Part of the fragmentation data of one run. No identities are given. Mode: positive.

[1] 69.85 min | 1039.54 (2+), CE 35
<mass_to_charge>1999.7040 1994.8595 1993.0995 1990.9158 1990.2030 1988.0145 1987.3341 1986.3441 1984.6586 1982.6702 1981.4886 1978.5365 1975.2982 1973.2899 1970.3737 1969.7644 1968.5968 1967.0123 1964.1995 1959.7610 1947.2606 1945.5906 1942.9324 1942.2838 1939.8600 1937.9159 1932.0227 1920.3199 1913.9954 1899.1937 1897.1174 1886.7820 1883.6713 1877.0426 980.0706 797.1644</mass_to_charge>
<h>1429 538 2130 6133 989 820 442 5483 4453 2177 3613 6733 912 404 7739 5493 3652 6919 869 890 668 2396 402 1294 570 624 3442 2487 605 605 10000 1196 518 1617 492 895</h>

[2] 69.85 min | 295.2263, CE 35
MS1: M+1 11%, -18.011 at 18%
<mass_to_charge>277.2381 225.1136 211.1195 193.1957 170.9378</mass_to_charge>
<h>10000 723 931 946 428</h>

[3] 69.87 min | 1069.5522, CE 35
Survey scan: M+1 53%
<mass_to_charge>1047.9790 987.6338 775.5854 689.4457 606.5886 565.8489 506.2391 364.3455</mass_to_charge>
<h>10000 4348 675 1460 962 2456 1453 3374</h>

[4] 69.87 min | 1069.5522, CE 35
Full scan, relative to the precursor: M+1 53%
<mass_to_charge>1009.6868 842.4041 652.4428</mass_to_charge>
<h>10000 712 708</h>

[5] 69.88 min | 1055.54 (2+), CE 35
<mass_to_charge>1996.6863 1995.5436 1994.4020 1990.9817 1989.0829 1986.2262 1985.1610 1981.6135 1979.9226 1978.8488 1969.4387 1966.6859 1965.0465 1962.9114 1962.0834 1955.1370 1952.1495 1950.8698 1946.5139 1944.1804 1935.9686 1930.1458 1926.5929 1923.6168 1917.3964 1916.6716 1911.2698 1876.3519 1875.5216 1828.6433 1825.7462 1823.1288 1780.9708 1137.5135 1077.6619 485.9520</mass_to_charge>
<h>467 1234 737 818 5933 401 594 10000 606 311 8389 567 887 1370 718 1504 679 7144 402 562 523 593 3181 457 3474 511 1750 1148 1514 290 438 579 566 762 523 605</h>

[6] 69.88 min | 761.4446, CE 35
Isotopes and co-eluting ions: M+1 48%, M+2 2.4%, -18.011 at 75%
<mass_to_charge>689.2614 641.2192 419.4680</mass_to_charge>
<h>3782 3862 10000</h>

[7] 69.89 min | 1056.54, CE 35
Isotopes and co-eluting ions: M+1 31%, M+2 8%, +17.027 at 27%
<mass_to_charge>1010.7263 981.9413 975.0442 900.8733 871.5729 293.7412</mass_to_charge>
<h>2966 3301 1797 10000 3560 1188</h>

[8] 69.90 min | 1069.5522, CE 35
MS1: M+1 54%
<mass_to_charge>957.5201 937.6053 599.6320</mass_to_charge>
<h>10000 3540 2136</h>

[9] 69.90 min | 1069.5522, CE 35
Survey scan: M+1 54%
<mass_to_charge>988.0076 815.1704 761.6795 756.4561</mass_to_charge>
<h>7817 7798 8843 10000</h>

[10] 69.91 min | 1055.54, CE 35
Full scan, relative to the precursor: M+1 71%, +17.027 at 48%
<mass_to_charge>963.2676 923.0994 327.3254</mass_to_charge>
<h>10000 6074 6279</h>

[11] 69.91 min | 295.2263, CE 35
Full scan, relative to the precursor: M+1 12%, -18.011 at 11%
<mass_to_charge>277.3224 276.6990 259.2720 225.0706 211.1026 193.2440 170.9308</mass_to_charge>
<h>10000 690 459 608 677 327 338</h>

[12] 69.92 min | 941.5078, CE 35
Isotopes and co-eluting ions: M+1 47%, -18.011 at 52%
<mass_to_charge>916.7856 915.8904 907.8190 883.8875 878.3298 851.1915 833.7409 827.1443 765.2731 631.4467 599.3646 441.3174 333.7260</mass_to_charge>
<h>10000 1462 1437 648 715 4314 3928 726 550 1355 1333 220 531</h>

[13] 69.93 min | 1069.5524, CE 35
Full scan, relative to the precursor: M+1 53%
<mass_to_charge>885.6337 726.1313 659.5529</mass_to_charge>
<h>3801 10000 5903</h>

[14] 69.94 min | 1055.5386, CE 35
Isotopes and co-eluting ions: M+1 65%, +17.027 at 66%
<mass_to_charge>969.6915 840.2280 789.2771 451.7631 439.8799</mass_to_charge>
<h>4648 4854 10000 2393 639</h>

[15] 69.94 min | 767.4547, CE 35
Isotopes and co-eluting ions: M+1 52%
<mass_to_charge>749.6306 748.7022 723.4809 722.6565 711.7294 600.2184 599.4095 419.1190 259.8150 254.8408</mass_to_charge>
<h>2869 7300 10000 6763 2627 2068 5342 782 2329 4241</h>

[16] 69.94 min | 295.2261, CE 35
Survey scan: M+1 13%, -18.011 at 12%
<mass_to_charge>277.2131 259.1590 225.0735 211.2420 193.1086 171.0606</mass_to_charge>
<h>10000 525 442 507 293 396</h>

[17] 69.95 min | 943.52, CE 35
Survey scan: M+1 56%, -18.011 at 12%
<mass_to_charge>924.9432 797.1984 583.2969</mass_to_charge>
<h>8335 6162 10000</h>

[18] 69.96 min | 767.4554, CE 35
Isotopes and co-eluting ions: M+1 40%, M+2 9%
<mass_to_charge>749.3809 740.3210 724.5599 722.8710 715.8229 693.6257 689.6777 679.4722 667.3377 624.1747 617.1588 607.3922 582.4227 581.0923 571.3464 506.4542 467.0970 418.2268 320.8969</mass_to_charge>
<h>2234 977 2463 1015 1808 1732 3440 10000 394 813 784 7725 456 2196 2347 392 665 5005 1188</h>

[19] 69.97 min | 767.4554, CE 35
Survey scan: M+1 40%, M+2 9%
<mass_to_charge>750.0272 736.3386 730.3303 724.3732 722.4583 657.3293 611.8697 600.7421 596.5399 563.6664 552.7285 524.8165 508.3788 386.2294 293.2723</mass_to_charge>
<h>7363 1432 4780 2430 2678 762 10000 5830 1859 6992 2367 1732 1113 2094 2593</h>

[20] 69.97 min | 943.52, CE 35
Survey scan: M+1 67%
<mass_to_charge>925.4123 916.5944 883.8953 799.2409 797.5192 796.2897 635.1689 616.1218 612.2697 511.5336 371.8544</mass_to_charge>
<h>5308 1328 3750 2279 8784 916 6421 2452 10000 2842 7153</h>

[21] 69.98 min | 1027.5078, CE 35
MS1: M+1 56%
<mass_to_charge>1009.7888 969.9440 947.3000 725.1913 703.1255 701.5444 456.3536 444.3989</mass_to_charge>
<h>978 10000 4883 7368 2407 5405 764 4951</h>

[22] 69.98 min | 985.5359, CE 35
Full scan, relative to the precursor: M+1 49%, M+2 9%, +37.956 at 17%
<mass_to_charge>596.2961 526.0186</mass_to_charge>
<h>10000 546</h>

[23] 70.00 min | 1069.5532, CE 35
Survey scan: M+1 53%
<mass_to_charge>987.4216 513.1165 423.2109</mass_to_charge>
<h>10000 7275 7266</h>

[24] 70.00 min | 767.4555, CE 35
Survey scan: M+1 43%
<mass_to_charge>749.1613 748.2610 720.9810 707.3222 688.6120 652.5724 605.3225 441.2926 366.8050 276.8400</mass_to_charge>
<h>10000 2708 2917 1234 1566 934 2441 4832 4114 1279</h>

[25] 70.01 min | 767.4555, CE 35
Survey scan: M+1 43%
<mass_to_charge>750.3737 746.0136 732.4042 722.7787 715.3082 714.4052 708.1633 692.1280 649.3610 581.7990 554.9778 442.2520</mass_to_charge>
<h>4465 4561 1478 1048 1594 548 10000 701 938 698 1260 1746</h>

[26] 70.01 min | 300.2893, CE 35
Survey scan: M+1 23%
<mass_to_charge>282.3169</mass_to_charge>
<h>10000</h>

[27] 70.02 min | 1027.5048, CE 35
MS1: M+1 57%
<mass_to_charge>1010.8706 983.5023 978.2417 963.6305 880.5962 699.2889 666.2575 645.0365 616.5090</mass_to_charge>
<h>2472 2332 10000 2307 6343 8477 4990 2280 3843</h>

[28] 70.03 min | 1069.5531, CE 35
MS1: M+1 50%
<mass_to_charge>775.4586 741.5751 691.5786 646.1150</mass_to_charge>
<h>9194 10000 4597 6260</h>

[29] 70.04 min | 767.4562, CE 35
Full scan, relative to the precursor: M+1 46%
<mass_to_charge>750.4595 749.4722 653.8207 629.6033 552.3284 544.9319 526.2317 424.1483 325.9977</mass_to_charge>
<h>2993 10000 9585 4553 2242 2147 1084 6357 4316</h>

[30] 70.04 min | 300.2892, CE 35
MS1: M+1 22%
<mass_to_charge>282.2827</mass_to_charge>
<h>10000</h>

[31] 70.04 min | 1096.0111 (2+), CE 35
<mass_to_charge>1998.6486 1994.1254 1992.5593 1991.6560 1986.5123 1985.4172 1984.8033 1977.8590 1976.2784 1969.9313 1958.2161 1955.9539 1955.3014 1951.5924 1945.6154 1944.5487 1942.4664 1940.5299 1934.5333 1931.8407 1929.9807 1924.0463 1895.0983 1890.5017 1879.9329 1839.7819 1835.1985 1078.3169</mass_to_charge>
<h>246 2617 483 481 1024 433 793 869 449 2561 8677 1084 330 10000 222 207 1382 253 724 828 304 1681 557 751 371 720 861 233</h>

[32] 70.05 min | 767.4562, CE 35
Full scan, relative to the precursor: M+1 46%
<mass_to_charge>751.8556 601.2607 491.5687 470.3500 428.3906 425.4248 365.1002 329.8132 310.1312 301.3250 235.1181</mass_to_charge>
<h>2079 8188 1236 3120 5303 2144 2443 10000 4902 3267 7075</h>

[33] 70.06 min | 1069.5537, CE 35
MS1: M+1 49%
<mass_to_charge>795.0173 529.0897 425.4709</mass_to_charge>
<h>1342 10000 1932</h>

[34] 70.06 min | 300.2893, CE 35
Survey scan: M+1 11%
<mass_to_charge>282.3039</mass_to_charge>
<h>10000</h>

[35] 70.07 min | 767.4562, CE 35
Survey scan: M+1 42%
<mass_to_charge>702.3868 696.3063 671.7062 636.2028 629.3314 611.8939 605.2047 457.9440 248.8164</mass_to_charge>
<h>3135 10000 4761 8584 1223 4417 6274 5283 794</h>

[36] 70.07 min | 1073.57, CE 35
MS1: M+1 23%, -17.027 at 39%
<mass_to_charge>1065.6216 1055.3875 1029.6743 1023.1659 823.8163 541.2261</mass_to_charge>
<h>1862 6157 3613 4155 10000 9736</h>

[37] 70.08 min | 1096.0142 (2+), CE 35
<mass_to_charge>1999.9421 1998.4774 1989.6178 1986.0120 1980.0035 1978.7081 1974.9523 1966.4227 1963.0790 1952.0968 1934.5800 1918.3938 1915.6238 1914.5756 1912.3729 1909.3181 1863.7833 1807.5814 944.6381</mass_to_charge>
<h>1054 437 1232 1240 319 541 253 296 10000 540 273 379 638 264 3271 333 265 222 272</h>

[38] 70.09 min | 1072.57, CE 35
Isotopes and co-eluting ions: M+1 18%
<mass_to_charge>880.3074 429.5382 318.1761</mass_to_charge>
<h>7856 2778 10000</h>

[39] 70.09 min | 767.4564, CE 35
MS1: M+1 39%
<mass_to_charge>759.9439 600.6294 550.6307 459.7054</mass_to_charge>
<h>8892 10000 3147 8657</h>

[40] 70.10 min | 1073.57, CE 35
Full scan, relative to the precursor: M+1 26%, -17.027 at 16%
<mass_to_charge>1061.1299 1055.7952 982.4122 967.6102 628.5523 587.8839 472.2019 383.6892</mass_to_charge>
<h>2932 1743 10000 1603 2798 1460 2942 794</h>

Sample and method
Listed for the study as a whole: food metagenome, blank sample
Mass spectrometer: LTQ-FT (Thermo Fisher Scientific)
Sample: organism: food metagenome; food: Pork hum
Data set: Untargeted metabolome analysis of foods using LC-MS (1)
